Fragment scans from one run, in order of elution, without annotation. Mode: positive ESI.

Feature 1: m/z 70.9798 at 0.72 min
strong (>30%): 70.981
medium (5-30%): 51.020 53.039 68.962

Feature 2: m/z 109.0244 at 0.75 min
strong (>30%): 80.993 109.025
medium (5-30%): 76.995 79.015 84.936 90.978
weak (<5%): 89.067 105.004

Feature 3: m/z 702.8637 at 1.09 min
strong (>30%): 226.951
medium (5-30%): 90.976 158.964 294.938 362.927 430.912 498.902

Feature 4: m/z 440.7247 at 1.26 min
strong (>30%): 402.801 404.847 440.722
medium (5-30%): 198.858 206.895 260.864 266.847 382.774 402.753 404.154

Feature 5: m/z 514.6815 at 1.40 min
strong (>30%): 514.679
medium (5-30%): 362.789 398.762 478.703 478.782
weak (<5%): 302.835 340.801 442.801 496.776 496.815

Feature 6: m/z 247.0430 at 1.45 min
strong (>30%): 247.044
medium (5-30%): 82.945 134.115 187.056 210.923 229.121
weak (<5%): 104.110 114.066 210.952 229.809

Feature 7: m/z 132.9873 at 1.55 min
strong (>30%): 68.983 91.059
medium (5-30%): 56.942 61.039 73.081 88.059 90.055 100.934

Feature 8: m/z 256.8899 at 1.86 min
strong (>30%): 256.891
medium (5-30%): 128.982 158.919 164.978 166.936 198.861 210.986 219.016 228.943 238.888

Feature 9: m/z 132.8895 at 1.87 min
strong (>30%): 61.039 86.954 88.971 90.054 101.008 102.007 114.993
medium (5-30%): 60.957 115.045
weak (<5%): 104.980

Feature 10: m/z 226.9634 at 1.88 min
strong (>30%): 136.932
medium (5-30%): 112.047 118.921 135.002 138.028 154.989 167.056 180.958 181.031
weak (<5%): 95.023

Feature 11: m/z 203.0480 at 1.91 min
strong (>30%): 85.028 94.999 139.025
medium (5-30%): 60.080 67.003 113.008 113.022 131.015 157.036
weak (<5%): 135.002

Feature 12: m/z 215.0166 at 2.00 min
strong (>30%): 98.990 115.961 124.967 136.931
medium (5-30%): 84.959 118.924 140.953 160.980 177.911 194.960

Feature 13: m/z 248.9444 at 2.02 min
strong (>30%): 113.008 131.018 157.035 176.912
medium (5-30%): 80.949 82.943 136.928 157.913 159.010 230.937

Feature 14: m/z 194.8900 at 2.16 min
strong (>30%): 135.002 194.890
medium (5-30%): 79.020 98.981 174.975 176.938
weak (<5%): 135.040 162.903 176.957

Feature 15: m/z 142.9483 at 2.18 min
strong (>30%): 142.949
medium (5-30%): 82.946
weak (<5%): 94.966 110.971 124.938 124.968

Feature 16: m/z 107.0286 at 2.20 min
strong (>30%): 107.028
medium (5-30%): 70.979 74.930 75.001
weak (<5%): 88.951

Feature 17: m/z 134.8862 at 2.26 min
strong (>30%): 78.996 88.953 103.004 116.987 134.886
medium (5-30%): 84.960 102.972 106.991 116.926 132.938

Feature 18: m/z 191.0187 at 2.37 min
strong (>30%): 56.965 76.073 100.990 124.966 145.015 158.910 158.972
medium (5-30%): 84.081 152.904 158.931

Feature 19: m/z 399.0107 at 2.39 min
strong (>30%): 186.994 206.984 293.022
medium (5-30%): 98.975 124.991 267.002 294.993 318.994 360.924 361.022

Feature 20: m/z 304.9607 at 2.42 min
strong (>30%): 304.960
medium (5-30%): 206.915 272.962 278.954 287.026
weak (<5%): 120.967 259.002 268.940 269.151 286.985

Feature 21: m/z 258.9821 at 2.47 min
strong (>30%): 222.890 258.980
medium (5-30%): 80.949 154.969 198.986 200.856 212.997 240.885 240.923 249.839

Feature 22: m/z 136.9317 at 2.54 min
strong (>30%): 136.932
medium (5-30%): 118.918 120.019
weak (<5%): 101.005 101.019 108.988 118.976 120.040

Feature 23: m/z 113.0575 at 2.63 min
strong (>30%): 64.953 64.985 64.998 76.927
medium (5-30%): 76.966 77.003

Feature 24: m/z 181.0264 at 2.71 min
strong (>30%): 181.026
medium (5-30%): 84.960 134.941 148.920 148.999 152.905 162.936 162.975 162.997
weak (<5%): 144.913

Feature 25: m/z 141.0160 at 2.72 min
strong (>30%): 76.927 78.983 94.998 101.944 122.913 122.947 141.020
medium (5-30%): 89.911
weak (<5%): 95.064

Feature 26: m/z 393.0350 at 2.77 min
strong (>30%): 156.981 275.008
medium (5-30%): 256.997
weak (<5%): 138.969 265.880 274.894

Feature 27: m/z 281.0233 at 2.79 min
strong (>30%): 162.998
medium (5-30%): 164.001 178.904 217.007 229.931 234.910 234.928 235.007 245.020 263.004

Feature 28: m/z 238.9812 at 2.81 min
strong (>30%): 120.960 141.014 150.962 156.976 184.833 188.998 192.976 220.968
medium (5-30%): 113.030 138.963

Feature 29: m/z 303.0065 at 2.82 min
strong (>30%): 170.986 184.981 238.971
medium (5-30%): 80.050 162.997 184.893 210.984 230.906 252.903 270.905

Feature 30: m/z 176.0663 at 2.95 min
strong (>30%): 72.044 84.960 86.093 99.961 103.995 132.031 140.952
medium (5-30%): 101.954 158.946 176.063

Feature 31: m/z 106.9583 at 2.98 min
strong (>30%): 74.930 106.958
medium (5-30%): 75.002 77.018 78.997 88.952 89.016
weak (<5%): 61.027 83.984 88.988

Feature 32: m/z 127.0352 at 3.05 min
strong (>30%): 64.996 79.015 90.978 95.007
medium (5-30%): 65.038 76.929 76.994 81.042 91.014 96.121

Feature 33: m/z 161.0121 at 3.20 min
strong (>30%): 56.964 68.981 83.011 99.011 143.001
medium (5-30%): 75.025 84.960 86.977 86.993 116.930

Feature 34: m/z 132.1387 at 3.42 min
strong (>30%): 88.969 101.940 132.138
medium (5-30%): 55.934 84.958 85.963 99.933 101.009 103.955 114.985

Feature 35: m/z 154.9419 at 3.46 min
strong (>30%): 123.004 136.932
medium (5-30%): 122.929 154.941
weak (<5%): 84.960 97.065 118.973 137.005 137.019 140.945

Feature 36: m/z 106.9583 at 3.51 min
strong (>30%): 74.931 75.002 77.016 106.956
medium (5-30%): 70.980 88.953 88.974 89.015 90.946 97.958

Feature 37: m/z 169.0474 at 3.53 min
strong (>30%): 118.922 136.932
medium (5-30%): 101.010 108.970 114.988 119.009 122.953 138.979 169.047
weak (<5%): 103.013

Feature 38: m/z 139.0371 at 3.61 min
strong (>30%): 74.931 88.951 120.954
medium (5-30%): 55.054 77.015 80.947 84.957 86.946 93.045 121.005

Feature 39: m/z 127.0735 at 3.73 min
strong (>30%): 76.927 79.013 95.008
medium (5-30%): 53.039 62.982 75.003 76.997 89.019 92.994 109.026

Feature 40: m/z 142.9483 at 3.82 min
strong (>30%): 142.948
medium (5-30%): 110.980 113.000
weak (<5%): 77.016 83.019 86.971 106.958 124.934 125.129 126.135

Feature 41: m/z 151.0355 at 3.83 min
strong (>30%): 133.024 151.036
medium (5-30%): 72.983 84.959 88.961 118.978 120.979 122.949 132.900 132.950

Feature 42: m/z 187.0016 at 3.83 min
strong (>30%): 136.930
medium (5-30%): 84.960 99.934 118.921 120.966 138.983 155.018 168.988
weak (<5%): 124.965 125.046

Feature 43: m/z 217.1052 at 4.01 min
strong (>30%): 84.960 217.105
medium (5-30%): 70.072 122.967 135.039 147.919 166.965 166.995 184.908 198.935

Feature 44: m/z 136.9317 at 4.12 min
strong (>30%): 136.931
medium (5-30%): 116.988 119.007 127.948
weak (<5%): 118.916 134.936

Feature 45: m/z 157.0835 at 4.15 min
strong (>30%): 74.930 111.010 138.926 157.085
medium (5-30%): 84.957 89.015 106.940 120.953 124.930 138.947

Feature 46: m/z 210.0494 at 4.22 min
strong (>30%): 74.929 123.014 145.960 149.070 157.918 191.943 210.051
medium (5-30%): 126.969 189.904 191.907

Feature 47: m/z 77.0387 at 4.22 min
strong (>30%): 77.041
medium (5-30%): 58.996 59.006 59.031 75.002

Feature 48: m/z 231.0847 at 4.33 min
strong (>30%): 84.961 85.029 150.868 179.918 180.879 231.084
medium (5-30%): 96.996 127.007 174.930 213.067

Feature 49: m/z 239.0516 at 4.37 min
strong (>30%): 143.042
medium (5-30%): 84.957 118.921 118.984 164.894 179.019 193.890 195.898 196.908 218.895

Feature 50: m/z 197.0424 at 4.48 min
strong (>30%): 84.958 98.987 125.019 134.900 134.919 146.933 150.966 164.941 164.970 178.905

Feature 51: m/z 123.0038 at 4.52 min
strong (>30%): 58.954 90.903
medium (5-30%): 55.946 62.982 64.997 68.982 75.003 77.015 90.980 105.047

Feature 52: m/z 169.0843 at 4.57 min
strong (>30%): 118.921 136.931
medium (5-30%): 56.965 119.011
weak (<5%): 88.998 108.976 118.961 118.993 122.953 138.914

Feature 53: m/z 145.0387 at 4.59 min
strong (>30%): 84.960 145.039
medium (5-30%): 98.987 127.043 127.966 128.938 135.916
weak (<5%): 101.008 112.975 136.927

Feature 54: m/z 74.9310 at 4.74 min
strong (>30%): 74.931
medium (5-30%): 74.975 75.003 75.044
weak (<5%): 75.098

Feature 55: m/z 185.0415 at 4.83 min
strong (>30%): 120.953 122.969 136.985 152.980 166.966
medium (5-30%): 56.963 136.932 148.920 166.994 185.042

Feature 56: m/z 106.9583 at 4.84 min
strong (>30%): 59.007 74.932 75.002
medium (5-30%): 59.029 60.985 63.003 77.019 88.951 89.017
weak (<5%): 105.070

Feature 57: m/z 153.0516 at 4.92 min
strong (>30%): 88.950 104.959 107.024 120.953
medium (5-30%): 74.933 79.052 105.010 116.932 121.008 122.967

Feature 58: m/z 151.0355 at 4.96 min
strong (>30%): 88.998 103.015 119.010 123.091 133.026
medium (5-30%): 58.950 98.990 101.950 107.083 118.961

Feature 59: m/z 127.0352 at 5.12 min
strong (>30%): 109.025 127.035
medium (5-30%): 56.992 70.982 92.991 95.007 108.952 109.064 110.947 117.946

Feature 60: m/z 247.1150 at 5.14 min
strong (>30%): 215.091 247.117
medium (5-30%): 84.959 113.045 131.049 182.989 184.843 196.984 211.001 215.047

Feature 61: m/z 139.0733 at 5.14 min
strong (>30%): 74.931
medium (5-30%): 66.984 76.928 77.018 84.961 88.953 90.994 100.992 120.925 121.006

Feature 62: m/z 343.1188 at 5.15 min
strong (>30%): 173.048 209.025 307.142
medium (5-30%): 115.007 170.927 189.038 256.876 276.898 293.857 305.124

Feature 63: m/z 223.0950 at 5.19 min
strong (>30%): 223.095
medium (5-30%): 84.960 100.989 125.020 146.902 162.886 166.995 172.953 175.882 190.939

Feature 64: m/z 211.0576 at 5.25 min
strong (>30%): 84.961 146.959 166.942
medium (5-30%): 88.916 97.028 102.967 149.925 178.957 193.083 211.058

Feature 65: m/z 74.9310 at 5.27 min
strong (>30%): 74.931
medium (5-30%): 65.975
weak (<5%): 57.031

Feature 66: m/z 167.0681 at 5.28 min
strong (>30%): 134.958 150.919 167.067
medium (5-30%): 88.953 102.943 116.988 117.924 147.913 148.957 149.005

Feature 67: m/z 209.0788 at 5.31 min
strong (>30%): 84.959 129.017 134.942 145.012 172.935 172.960 173.004 173.047 176.917 209.077

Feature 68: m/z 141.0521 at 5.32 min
strong (>30%): 68.980 76.927 78.983 79.014 90.979 109.003 109.025 122.913 122.991
medium (5-30%): 107.005

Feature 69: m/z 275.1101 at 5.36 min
strong (>30%): 104.019 229.077 243.087 275.110
medium (5-30%): 106.992 145.017 189.047 206.934 210.924 256.927

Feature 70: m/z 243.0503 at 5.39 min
strong (>30%): 210.908 243.050
medium (5-30%): 178.888 183.024 185.014 192.021 211.049 224.921 224.982
weak (<5%): 211.033

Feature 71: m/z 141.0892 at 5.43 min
strong (>30%): 76.927 79.014 122.915 122.945
medium (5-30%): 56.966 90.904 108.975 109.025 112.972 134.951

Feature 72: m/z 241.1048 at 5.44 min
strong (>30%): 153.086 188.907 241.105
medium (5-30%): 74.025 84.958 142.948 164.945 191.912 194.923 230.970

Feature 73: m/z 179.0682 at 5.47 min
strong (>30%): 73.064 84.961 88.999 101.020 117.029 147.002 174.874
medium (5-30%): 60.984 118.920 160.933

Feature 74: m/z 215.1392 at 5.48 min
strong (>30%): 84.961 136.931
medium (5-30%): 83.083 105.028 118.921 140.920 145.060 151.022 164.961 182.961

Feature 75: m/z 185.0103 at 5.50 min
strong (>30%): 120.951 120.999 122.969 123.013 152.980 166.998
medium (5-30%): 106.975 124.010 136.982 140.917

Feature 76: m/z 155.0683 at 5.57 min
strong (>30%): 64.997 76.999 84.960 90.976 92.993 95.009 106.952 123.004 136.933 137.005

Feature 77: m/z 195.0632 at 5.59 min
strong (>30%): 84.960
medium (5-30%): 68.981 116.932 130.949 133.008 144.939 151.921 162.908 176.899 195.062

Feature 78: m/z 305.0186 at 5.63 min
strong (>30%): 150.971 169.017 197.013 287.129
medium (5-30%): 84.996 153.020 205.868 215.022 251.874 259.006

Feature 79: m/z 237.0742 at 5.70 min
strong (>30%): 74.929 190.942 218.938 237.072
medium (5-30%): 81.957 114.073 120.976 154.969 157.898 186.959

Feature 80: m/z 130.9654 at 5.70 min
strong (>30%): 84.960 130.967
medium (5-30%): 102.996

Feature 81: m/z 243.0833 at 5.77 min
strong (>30%): 81.031 84.961 88.974 145.038 166.972 172.932 192.932 198.919 206.900 228.985

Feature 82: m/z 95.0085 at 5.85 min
strong (>30%): 95.008
medium (5-30%): 76.997 86.964 92.994
weak (<5%): 75.003

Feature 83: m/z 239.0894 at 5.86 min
strong (>30%): 84.957 89.057 125.018 143.040 162.894 162.949 179.016 188.947 202.917 239.091

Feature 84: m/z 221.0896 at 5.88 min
strong (>30%): 84.960 128.943 202.913 221.087
medium (5-30%): 59.048 76.929 100.988 143.106 152.979 188.913

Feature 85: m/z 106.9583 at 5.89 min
strong (>30%): 59.008 74.931 75.002 88.952 89.018
medium (5-30%): 77.019 78.953 78.986

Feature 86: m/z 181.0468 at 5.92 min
strong (>30%): 84.960 134.940
medium (5-30%): 91.955 93.013 102.925 116.931 134.986
weak (<5%): 126.015 140.903 144.928

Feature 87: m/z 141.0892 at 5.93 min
strong (>30%): 70.997 76.926 78.986 79.014 118.917 123.003
medium (5-30%): 63.941 78.964 122.949 130.981

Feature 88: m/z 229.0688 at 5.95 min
strong (>30%): 229.068
medium (5-30%): 70.978 80.948 88.951 136.918 165.018 178.928 192.987 196.876 197.162

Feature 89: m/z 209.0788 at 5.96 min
strong (>30%): 209.078
medium (5-30%): 68.981 84.959 96.937 116.978 119.012 124.077 135.002 153.947 172.959

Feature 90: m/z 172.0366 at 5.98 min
strong (>30%): 59.068 100.940 122.971 123.971 124.991 136.932 154.156 156.908
medium (5-30%): 122.946 153.998

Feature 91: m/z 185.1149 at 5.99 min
strong (>30%): 122.971 127.004 134.969 135.022 136.984 152.979 166.994 185.114
medium (5-30%): 120.953 154.979

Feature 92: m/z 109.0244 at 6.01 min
strong (>30%): 76.928 79.013 109.025
medium (5-30%): 90.980 107.010
weak (<5%): 76.998 79.052 95.006 99.943

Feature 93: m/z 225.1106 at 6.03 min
strong (>30%): 225.111
medium (5-30%): 84.960 189.962 192.938 196.852 199.888 202.987 206.945 208.949 215.925

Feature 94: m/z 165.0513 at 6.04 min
strong (>30%): 132.900 132.959 165.052
medium (5-30%): 88.966 133.035 146.914 146.958 147.003 147.038 155.917

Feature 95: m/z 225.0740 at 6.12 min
strong (>30%): 225.074
medium (5-30%): 192.937
weak (<5%): 163.004 192.990 199.994 206.958 206.975 208.908 215.938

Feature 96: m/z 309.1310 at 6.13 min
strong (>30%): 309.131
medium (5-30%): 58.066 111.003 124.076 186.899 194.934 207.096 221.115 237.111 258.874

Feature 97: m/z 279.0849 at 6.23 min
strong (>30%): 233.082 279.083
medium (5-30%): 100.989 132.902 140.916 181.085 199.881 222.910 242.865 246.952

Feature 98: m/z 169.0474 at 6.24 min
strong (>30%): 118.921 136.930
medium (5-30%): 60.937 60.987 88.998 103.012 110.991 119.009 127.079 133.023

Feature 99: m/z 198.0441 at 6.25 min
strong (>30%): 198.043
medium (5-30%): 84.960 140.145 152.038 166.954 180.972
weak (<5%): 180.026

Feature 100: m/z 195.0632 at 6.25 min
strong (>30%): 84.960
medium (5-30%): 89.061 98.975 116.985 139.123 144.937 146.899 148.958 158.954 159.025

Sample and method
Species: Mus musculus
Acquired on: 6545 Q-TOF LC/MS
Sample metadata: latitude and longitude as deposited: 40.00 N, 83.02 W; treatment: IL-10 engineered extracellular vesicles; extract: chloroform-methanol-water (1:3:1); health: ARDS (acute respiratory distress syndrome); material: bronchoalveolar lavage fluid
Data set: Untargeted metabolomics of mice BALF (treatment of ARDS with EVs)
